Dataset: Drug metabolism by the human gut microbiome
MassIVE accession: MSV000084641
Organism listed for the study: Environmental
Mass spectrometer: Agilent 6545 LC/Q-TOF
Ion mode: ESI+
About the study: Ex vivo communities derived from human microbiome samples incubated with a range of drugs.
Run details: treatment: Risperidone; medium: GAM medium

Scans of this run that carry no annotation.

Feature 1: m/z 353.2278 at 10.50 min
BEGIN PEAKS
mz:125.007 ab:536
mz:130.059 ab:768
mz:136.102 ab:599
mz:147.081 ab:687
mz:150.087 ab:724
mz:151.020 ab:550
mz:160.108 ab:1000
mz:171.100 ab:642
mz:172.098 ab:771
mz:177.136 ab:625
mz:183.088 ab:921
mz:194.058 ab:575
mz:195.086 ab:544
mz:199.095 ab:612
mz:205.101 ab:594
mz:212.102 ab:540
mz:219.146 ab:640
mz:223.172 ab:612
mz:238.060 ab:690
mz:259.107 ab:669
mz:265.806 ab:632
mz:294.126 ab:522
END PEAKS

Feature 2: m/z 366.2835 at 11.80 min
BEGIN PEAKS
mz:100.071 ab:296
mz:105.064 ab:520
mz:107.047 ab:314
mz:110.096 ab:360
mz:119.082 ab:251
mz:120.053 ab:254
mz:120.078 ab:1000
mz:133.099 ab:333
mz:135.029 ab:292
mz:135.047 ab:279
mz:164.104 ab:562
mz:184.174 ab:333
mz:192.104 ab:339
mz:211.030 ab:381
mz:217.860 ab:257
mz:228.080 ab:278
mz:228.842 ab:309
mz:232.102 ab:353
mz:249.229 ab:293
mz:264.100 ab:376
mz:265.180 ab:405
mz:277.129 ab:287
END PEAKS

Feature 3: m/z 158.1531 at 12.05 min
BEGIN PEAKS
mz:115.051 ab:222
mz:116.051 ab:815
mz:117.872 ab:229
mz:122.943 ab:1000
mz:122.979 ab:67
mz:128.057 ab:673
END PEAKS

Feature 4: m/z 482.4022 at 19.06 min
BEGIN PEAKS
mz:105.033 ab:196
mz:108.084 ab:298
mz:109.098 ab:268
mz:112.109 ab:184
mz:129.071 ab:213
mz:131.085 ab:192
mz:133.083 ab:1000
mz:135.112 ab:171
mz:145.018 ab:171
mz:152.147 ab:373
mz:155.023 ab:256
mz:167.014 ab:156
mz:184.075 ab:212
mz:187.036 ab:480
mz:187.074 ab:243
mz:200.068 ab:252
mz:209.026 ab:171
mz:211.068 ab:259
mz:244.198 ab:272
mz:248.086 ab:197
mz:268.148 ab:184
mz:269.148 ab:182
END PEAKS

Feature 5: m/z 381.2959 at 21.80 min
BEGIN PEAKS
mz:109.099 ab:707
mz:109.123 ab:64
mz:119.080 ab:293
mz:140.092 ab:279
mz:157.089 ab:748
mz:177.158 ab:162
mz:203.176 ab:1000
mz:209.077 ab:414
mz:212.145 ab:678
mz:237.175 ab:133
mz:251.171 ab:719
mz:262.082 ab:780
mz:279.274 ab:474
mz:291.060 ab:379
mz:339.281 ab:442
END PEAKS
